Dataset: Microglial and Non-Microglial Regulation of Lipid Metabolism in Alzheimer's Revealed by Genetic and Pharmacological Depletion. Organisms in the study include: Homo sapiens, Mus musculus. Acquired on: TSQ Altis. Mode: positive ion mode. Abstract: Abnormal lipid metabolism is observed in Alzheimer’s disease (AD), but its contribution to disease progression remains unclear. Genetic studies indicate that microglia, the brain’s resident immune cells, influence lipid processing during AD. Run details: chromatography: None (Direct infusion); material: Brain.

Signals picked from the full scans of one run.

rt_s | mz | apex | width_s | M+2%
21 | 953.0 | 2.8e5 | 4 | -
21 | 949.5 | 2.8e5 | 14 | -
21 | 892.1 | 2.7e5 | 3 | -
21 | 908.7 | 2.6e5 | 9 | -
21 | 973.3 | 2.5e5 | 2 | -
21 | 903.3 | 2.3e5 | 7 | -
21 | 878.9 | 2.2e5 | 5 | -
21 | 583.6 | 2.5e5 | 4 | -
21 | 917.2 | 2.1e5 | 6 | -
21 | 985.1 | 1.7e5 | 7 | -
22 | 907.9 | 2.2e5 | 6 | -
22 | 965.2 | 2.0e5 | 7 | -
22 | 894.9 | 2.7e5 | 6 | -
22 | 660.0 | 2.6e5 | 5 | -
22 | 846.9 | 2.6e5 | 3 | -
22 | 625.7 | 2.5e5 | 8 | -
22 | 520.3 | 2.4e5 | 4 | -
22 | 981.3 | 2.4e5 | 7 | -
22 | 984.6 | 2.3e5 | 6 | -
23 | 919.4 | 2.6e5 | 15 | -
23 | 896.9 | 2.5e5 | 4 | -
24 | 869.0 | 2.5e5 | 5 | -
24 | 904.8 | 2.7e5 | 7 | -
24 | 652.9 | 2.6e5 | 3 | -
24 | 667.2 | 2.5e5 | 3 | -
25 | 902.1 | 2.4e5 | 6 | -
25 | 533.6 | 2.7e5 | 4 | -
25 | 925.0 | 2.5e5 | 6 | -
26 | 986.4 | 2.9e5 | 8 | -
26 | 967.9 | 2.1e5 | 4 | -
26 | 690.0 | 2.6e5 | 7 | -
27 | 866.9 | 2.9e5 | 4 | -
27 | 994.3 | 2.8e5 | 5 | -
27 | 974.6 | 2.7e5 | 13 | -
27 | 907.1 | 2.7e5 | 11 | -
27 | 667.6 | 2.7e5 | 4 | -
27 | 991.8 | 2.6e5 | 4 | -
27 | 922.8 | 2.6e5 | 5 | -
28 | 924.0 | 2.9e5 | 5 | -
28 | 976.9 | 2.2e5 | 3 | -
28 | 658.9 | 2.7e5 | 5 | -
28 | 585.9 | 2.7e5 | 4 | -
28 | 985.4 | 2.3e5 | 7 | -
29 | 981.9 | 2.9e5 | 10 | -
29 | 856.1 | 2.7e5 | 7 | -
29 | 938.3 | 2.8e5 | 3 | -
30 | 539.8 | 2.9e5 | 3 | -
30 | 955.4 | 2.8e5 | 9 | -
31 | 991.1 | 2.9e5 | 11 | -
31 | 619.8 | 2.7e5 | 4 | -
31 | 809.9 | 2.7e5 | 4 | -
31 | 995.5 | 2.7e5 | 15 | -
31 | 974.9 | 2.2e5 | 5 | -
32 | 865.0 | 2.9e5 | 6 | -
33 | 968.4 | 2.8e5 | 45 | -
33 | 543.7 | 1.9e5 | 5 | -
34 | 979.7 | 2.9e5 | 14 | -
34 | 659.9 | 2.9e5 | 6 | -
34 | 728.0 | 2.7e5 | 6 | -
35 | 971.0 | 2.9e5 | 4 | -
35 | 977.3 | 2.8e5 | 12 | -
35 | 992.0 | 2.9e5 | 7 | -
35 | 875.9 | 2.0e5 | 3 | -
36 | 504.2 | 2.8e5 | 44 | -
36 | 969.9 | 2.4e5 | 5 | -
36 | 964.8 | 2.8e5 | 9 | -
36 | 887.0 | 2.5e5 | 4 | -
37 | 515.5 | 2.7e5 | 6 | -
37 | 644.1 | 1.8e5 | 4 | -
37 | 871.8 | 2.9e5 | 7 | -
37 | 908.0 | 2.6e5 | 5 | -
38 | 843.8 | 2.8e5 | 5 | -
38 | 685.9 | 2.6e5 | 5 | -
38 | 757.9 | 2.2e5 | 4 | -
39 | 891.2 | 2.8e5 | 4 | -
39 | 709.9 | 2.1e5 | 5 | -
39 | 664.3 | 2.9e5 | 9 | -
39 | 986.7 | 2.8e5 | 4 | -
39 | 659.0 | 2.7e5 | 7 | -
40 | 904.8 | 2.1e5 | 2 | -
40 | 988.3 | 2.9e5 | 16 | -
40 | 883.1 | 2.8e5 | 3 | -
40 | 801.8 | 2.3e5 | 7 | -
42 | 718.6 | 2.9e5 | 7 | -
42 | 665.2 | 2.7e5 | 9 | -
43 | 895.2 | 2.8e5 | 6 | -
43 | 978.1 | 2.5e5 | 6 | -
44 | 612.8 | 2.9e5 | 5 | -
44 | 971.8 | 2.9e5 | 263 | -
44 | 875.1 | 2.5e5 | 6 | -
44 | 905.3 | 2.3e5 | 5 | -
45 | 973.0 | 2.9e5 | 12 | -
45 | 953.4 | 2.7e5 | 12 | -
45 | 933.3 | 2.9e5 | 10 | -
45 | 675.9 | 2.7e5 | 5 | -
46 | 957.1 | 2.5e5 | 4 | -
46 | 520.6 | 2.8e5 | 7 | -
46 | 925.3 | 2.7e5 | 4 | -
46 | 993.9 | 2.4e5 | 10 | -
47 | 864.8 | 2.9e5 | 6 | -
47 | 871.0 | 2.7e5 | 12 | -
47 | 628.9 | 2.6e5 | 4 | -
47 | 923.2 | 2.4e5 | 5 | -
47 | 678.1 | 2.6e5 | 4 | -
47 | 991.4 | 2.2e5 | 4 | -
48 | 957.5 | 2.9e5 | 4 | -
48 | 953.8 | 2.8e5 | 10 | -
48 | 998.9 | 2.8e5 | 8 | -
48 | 876.9 | 2.6e5 | 3 | -
49 | 610.6 | 2.2e5 | 4 | -
49 | 688.6 | 2.7e5 | 9 | -
49 | 993.0 | 2.6e5 | 9 | -
50 | 955.3 | 2.8e5 | 14 | -
50 | 963.5 | 2.8e5 | 6 | -
50 | 900.2 | 2.7e5 | 8 | -
50 | 887.7 | 2.7e5 | 19 | -
50 | 991.0 | 2.3e5 | 8 | -
51 | 674.8 | 2.5e5 | 10 | -
52 | 973.7 | 2.9e5 | 11 | -
52 | 959.8 | 2.8e5 | 3 | -
52 | 539.9 | 2.7e5 | 5 | -
52 | 522.5 | 2.5e5 | 8 | -
52 | 872.1 | 2.5e5 | 5 | -
52 | 918.1 | 2.4e5 | 6 | -
52 | 941.1 | 2.1e5 | 3 | -
52 | 875.1 | 1.8e5 | 3 | -
53 | 886.0 | 2.9e5 | 5 | -
53 | 987.9 | 2.5e5 | 9 | -
53 | 937.3 | 2.5e5 | 9 | -
53 | 891.0 | 2.9e5 | 4 | -
53 | 950.7 | 2.9e5 | 252 | -
53 | 991.4 | 2.8e5 | 3 | -
54 | 888.8 | 2.9e5 | 12 | -
54 | 582.3 | 2.9e5 | 6 | -
54 | 993.5 | 2.8e5 | 5 | -
54 | 955.9 | 2.2e5 | 6 | -
54 | 590.8 | 2.1e5 | 3 | -
54 | 506.9 | 2.8e5 | 4 | -
54 | 964.8 | 2.6e5 | 12 | -
54 | 862.9 | 2.5e5 | 6 | -
54 | 963.8 | 2.4e5 | 6 | -
54 | 937.9 | 2.1e5 | 7 | -
55 | 622.8 | 2.7e5 | 5 | -
55 | 985.6 | 2.6e5 | 263 | -
55 | 527.6 | 2.6e5 | 4 | -
56 | 887.3 | 2.7e5 | 257 | -
56 | 917.2 | 2.7e5 | 4 | -
56 | 960.8 | 2.6e5 | 6 | -
56 | 876.0 | 2.4e5 | 5 | -
56 | 773.9 | 1.8e5 | 5 | -
56 | 920.2 | 2.7e5 | 10 | -
56 | 927.1 | 2.3e5 | 247 | -
57 | 979.4 | 2.7e5 | 254 | -
57 | 918.9 | 2.6e5 | 10 | -
58 | 952.1 | 2.9e5 | 6 | -
58 | 506.2 | 2.8e5 | 6 | -
58 | 720.9 | 2.8e5 | 6 | -
58 | 639.5 | 2.8e5 | 3 | -
58 | 625.6 | 2.8e5 | 244 | -
58 | 654.9 | 2.3e5 | 245 | -
58 | 934.1 | 2.9e5 | 246 | -
58 | 981.7 | 2.8e5 | 256 | -
58 | 959.8 | 2.8e5 | 245 | -
58 | 969.9 | 2.5e5 | 246 | -
59 | 650.0 | 2.9e5 | 245 | -
59 | 988.9 | 2.8e5 | 5 | -
59 | 690.7 | 2.7e5 | 244 | -
59 | 889.9 | 2.9e5 | 248 | -
59 | 845.8 | 2.8e5 | 2 | -
59 | 936.9 | 2.8e5 | 247 | -
59 | 676.8 | 2.7e5 | 248 | -
59 | 915.7 | 2.7e5 | 245 | -
59 | 715.8 | 2.4e5 | 245 | -
59 | 986.7 | 2.4e5 | 251 | -
60 | 963.5 | 2.9e5 | 243 | -
60 | 949.4 | 2.8e5 | 259 | -
60 | 825.1 | 2.8e5 | 246 | -
60 | 557.9 | 2.8e5 | 3 | -
60 | 727.7 | 2.7e5 | 255 | -
60 | 968.7 | 2.7e5 | 250 | -
60 | 883.1 | 2.6e5 | 249 | -
60 | 923.3 | 2.5e5 | 269 | -
60 | 953.5 | 2.4e5 | 259 | -
60 | 642.9 | 1.9e5 | 5 | -
60 | 633.9 | 1.9e5 | 252 | -
60 | 910.0 | 1.7e5 | 246 | -
60 | 876.8 | 1.7e5 | 243 | -
60 | 729.1 | 2.8e5 | 248 | -
60 | 843.1 | 2.6e5 | 245 | -
60 | 626.1 | 2.6e5 | 249 | -
60 | 615.8 | 2.5e5 | 264 | -
301 | 690.3 | 2.7e5 | 275 | -
302 | 619.6 | 2.6e5 | 248 | -
302 | 921.0 | 2.5e5 | 245 | -
303 | 898.8 | 2.8e5 | 3 | -
303 | 935.5 | 2.2e5 | 244 | -
303 | 866.7 | 2.7e5 | 6 | -
304 | 728.3 | 2.7e5 | 247 | -
304 | 902.0 | 2.3e5 | 248 | -
304 | 922.9 | 1.8e5 | 9 | -
305 | 980.8 | 2.6e5 | 8 | -
305 | 861.3 | 2.3e5 | 247 | -
305 | 671.0 | 1.1e5 | 3 | -
306 | 627.8 | 2.1e5 | 256 | -
306 | 988.2 | 1.9e5 | 10 | -
306 | 964.5 | 1.8e5 | 14 | -
306 | 994.7 | 1.7e5 | 248 | -
306 | 997.2 | 1.5e5 | 3 | -
306 | 665.9 | 1.3e5 | 3 | -
307 | 966.2 | 2.4e5 | 22 | -
307 | 857.2 | 2.1e5 | 249 | -
307 | 881.9 | 1.8e5 | 6 | -
308 | 901.0 | 2.4e5 | 11 | -
308 | 836.8 | 2.2e5 | 6 | -
308 | 686.0 | 1.7e5 | 8 | -
308 | 867.8 | 1.4e5 | 7 | -
309 | 886.5 | 2.8e5 | 44 | -
309 | 689.8 | 2.6e5 | 7 | -
309 | 872.9 | 2.3e5 | 6 | -
309 | 662.8 | 2.0e5 | 14 | -
309 | 955.8 | 1.5e5 | 6 | -
310 | 960.8 | 2.5e5 | 6 | -
310 | 720.8 | 2.3e5 | 10 | -
310 | 715.0 | 2.1e5 | 253 | -
311 | 687.9 | 2.9e5 | 261 | -
311 | 880.9 | 2.5e5 | 12 | -
311 | 678.2 | 2.0e5 | 9 | -
311 | 676.9 | 1.8e5 | 6 | -
311 | 995.0 | 1.6e5 | 14 | -
311 | 691.7 | 2.8e5 | 11 | -
311 | 614.0 | 2.4e5 | 14 | -
311 | 628.8 | 2.3e5 | 14 | -
311 | 908.2 | 2.2e5 | 11 | -
311 | 962.2 | 1.6e5 | 6 | -
312 | 900.0 | 2.4e5 | 10 | -
312 | 990.7 | 2.3e5 | 10 | -
312 | 962.9 | 2.1e5 | 20 | -
312 | 837.8 | 2.0e5 | 5 | -
312 | 666.7 | 1.8e5 | 10 | -
313 | 871.8 | 2.3e5 | 7 | -
313 | 917.0 | 2.3e5 | 7 | -
313 | 716.8 | 2.1e5 | 5 | -
314 | 935.4 | 2.8e5 | 9 | -
314 | 658.2 | 2.5e5 | 10 | -
314 | 604.4 | 2.5e5 | 13 | -
314 | 728.3 | 2.4e5 | 16 | -
314 | 648.1 | 2.3e5 | 5 | -
314 | 654.6 | 2.2e5 | 5 | -
314 | 717.6 | 2.1e5 | 14 | -
314 | 715.9 | 1.8e5 | 10 | -
315 | 626.5 | 2.6e5 | 12 | -
315 | 911.6 | 2.2e5 | 11 | -
315 | 955.0 | 1.9e5 | 10 | -
315 | 986.0 | 1.9e5 | 14 | -
315 | 610.7 | 1.7e5 | 6 | -
315 | 721.8 | 1.2e5 | 7 | -
315 | 673.4 | 2.9e5 | 25 | -
315 | 940.8 | 2.7e5 | 5 | -
315 | 938.1 | 2.1e5 | 5 | -
315 | 619.7 | 2.1e5 | 9 | -
315 | 919.9 | 1.9e5 | 4 | -
315 | 981.0 | 1.3e5 | 4 | -
316 | 759.0 | 2.9e5 | 6 | -
316 | 908.5 | 2.3e5 | 26 | -
316 | 921.0 | 2.1e5 | 14 | -
316 | 989.8 | 1.8e5 | 20 | -
317 | 689.4 | 2.8e5 | 9 | -
317 | 989.0 | 1.2e5 | 6 | -
318 | 750.0 | 2.6e5 | 10 | -
318 | 923.9 | 2.1e5 | 17 | -
318 | 991.2 | 1.8e5 | 13 | -
319 | 709.0 | 2.5e5 | 13 | -
319 | 641.9 | 2.4e5 | 18 | -
319 | 661.0 | 2.4e5 | 14 | -
319 | 972.0 | 1.5e5 | 3 | -
319 | 618.7 | 2.9e5 | 19 | -
319 | 869.9 | 2.3e5 | 6 | -
319 | 671.0 | 2.3e5 | 21 | -
319 | 965.4 | 2.1e5 | 19 | -
319 | 985.6 | 1.9e5 | 17 | -
319 | 929.1 | 1.3e5 | 7 | -
320 | 632.5 | 2.9e5 | 6 | -
320 | 896.1 | 2.6e5 | 7 | -
320 | 957.7 | 2.5e5 | 265 | -
320 | 987.2 | 2.1e5 | 16 | -
320 | 992.6 | 2.1e5 | 26 | -
320 | 685.0 | 2.0e5 | 16 | -
320 | 698.0 | 1.6e5 | 6 | -
321 | 716.6 | 2.3e5 | 14 | -
321 | 881.2 | 1.6e5 | 6 | -
322 | 662.8 | 2.9e5 | 13 | -
322 | 616.7 | 2.5e5 | 6 | -
322 | 624.5 | 2.0e5 | 11 | -
322 | 927.9 | 1.7e5 | 6 | -
323 | 970.5 | 2.4e5 | 3 | -
323 | 837.7 | 2.4e5 | 7 | -
323 | 655.9 | 2.2e5 | 6 | -
323 | 949.8 | 2.0e5 | 8 | -
323 | 980.9 | 1.6e5 | 4 | -
323 | 938.8 | 2.8e5 | 8 | -
323 | 940.2 | 2.5e5 | 7 | -
323 | 902.2 | 2.2e5 | 18 | -
323 | 627.8 | 2.1e5 | 6 | -
323 | 926.2 | 1.6e5 | 5 | -
324 | 989.5 | 2.2e5 | 46 | -
324 | 917.1 | 1.6e5 | 7 | -
325 | 927.5 | 2.6e5 | 21 | -
325 | 613.1 | 2.6e5 | 26 | -
325 | 720.5 | 2.4e5 | 42 | -
325 | 609.8 | 2.4e5 | 15 | -
325 | 658.0 | 2.0e5 | 6 | -
325 | 917.8 | 1.7e5 | 7 | -
325 | 880.0 | 1.7e5 | 5 | -
325 | 864.0 | 1.6e5 | 10 | -
326 | 958.2 | 2.2e5 | 4 | -
326 | 977.9 | 2.2e5 | 5 | -
326 | 957.2 | 1.9e5 | 8 | -
326 | 959.9 | 1.8e5 | 19 | -
327 | 639.7 | 2.8e5 | 6 | -
327 | 721.1 | 2.7e5 | 4 | -
327 | 611.0 | 2.6e5 | 10 | -
327 | 666.0 | 2.7e5 | 14 | -
328 | 974.7 | 2.4e5 | 18 | -
328 | 857.1 | 2.4e5 | 8 | -
329 | 659.0 | 2.5e5 | 16 | -
329 | 720.0 | 2.1e5 | 25 | -
329 | 707.8 | 1.9e5 | 15 | -
330 | 920.4 | 2.2e5 | 30 | -
330 | 718.9 | 2.1e5 | 26 | -
330 | 909.0 | 1.8e5 | 6 | -
330 | 956.0 | 1.6e5 | 7 | -
331 | 827.1 | 2.9e5 | 11 | -
331 | 950.3 | 2.5e5 | 17 | -
331 | 647.7 | 2.4e5 | 6 | -
331 | 777.9 | 2.4e5 | 10 | -
331 | 631.9 | 2.0e5 | 7 | -
331 | 923.1 | 1.7e5 | 6 | -
331 | 629.0 | 2.7e5 | 15 | -
331 | 623.0 | 2.6e5 | 13 | -
331 | 923.5 | 2.5e5 | 22 | -
331 | 611.6 | 2.4e5 | 29 | -
331 | 990.7 | 2.2e5 | 18 | -
331 | 940.0 | 2.0e5 | 7 | -
331 | 999.6 | 1.0e5 | 7 | -
332 | 828.0 | 2.8e5 | 5 | -
332 | 732.0 | 2.5e5 | 14 | -
332 | 749.7 | 2.4e5 | 10 | -
332 | 995.9 | 2.3e5 | 8 | -
332 | 623.6 | 2.2e5 | 13 | -
332 | 976.2 | 1.8e5 | 34 | -
332 | 653.0 | 1.3e5 | 6 | -
333 | 658.4 | 2.8e5 | 22 | -
333 | 618.6 | 2.5e5 | 9 | -
333 | 913.3 | 2.5e5 | 7 | -
333 | 612.5 | 2.2e5 | 17 | -
333 | 621.9 | 2.1e5 | 7 | -
333 | 616.8 | 1.8e5 | 4 | -
334 | 656.0 | 2.9e5 | 7 | -
334 | 685.8 | 2.9e5 | 10 | -
334 | 624.6 | 2.6e5 | 20 | -
334 | 705.0 | 2.6e5 | 8 | -
334 | 638.9 | 2.3e5 | 4 | -
334 | 957.1 | 1.8e5 | 16 | -
334 | 607.9 | 1.2e5 | 7 | -
335 | 920.5 | 2.7e5 | 35 | -
335 | 617.6 | 2.4e5 | 6 | -
335 | 934.1 | 2.4e5 | 23 | -
335 | 894.7 | 2.4e5 | 6 | -
335 | 907.8 | 1.9e5 | 13 | -
335 | 961.0 | 1.8e5 | 11 | -
335 | 958.6 | 2.7e5 | 20 | -
335 | 612.2 | 2.2e5 | 5 | -
335 | 919.1 | 2.0e5 | 14 | -
335 | 993.0 | 1.9e5 | 15 | -
335 | 927.0 | 1.8e5 | 8 | -
335 | 928.3 | 1.8e5 | 5 | -
336 | 952.0 | 2.8e5 | 4 | -
336 | 656.9 | 2.6e5 | 23 | -
336 | 963.9 | 2.4e5 | 9 | -
336 | 998.7 | 2.4e5 | 18 | -
337 | 727.0 | 2.8e5 | 17 | -
337 | 673.9 | 2.5e5 | 8 | -
337 | 949.6 | 2.1e5 | 34 | -
337 | 972.9 | 2.0e5 | 6 | -
337 | 675.8 | 1.7e5 | 5 | -
337 | 987.1 | 1.6e5 | 15 | -
337 | 977.0 | 1.4e5 | 14 | -
338 | 699.6 | 2.9e5 | 7 | -
338 | 661.9 | 2.6e5 | 9 | -
338 | 900.7 | 2.4e5 | 14 | -
338 | 874.1 | 2.4e5 | 10 | -
338 | 917.0 | 1.8e5 | 8 | -
339 | 658.5 | 2.9e5 | 29 | -
339 | 664.5 | 2.6e5 | 20 | -
339 | 687.3 | 2.6e5 | 6 | -
339 | 880.0 | 1.6e5 | 6 | -
339 | 857.8 | 2.9e5 | 6 | -
339 | 665.0 | 2.9e5 | 38 | -
339 | 828.7 | 2.7e5 | 5 | -
339 | 889.7 | 2.5e5 | 15 | -
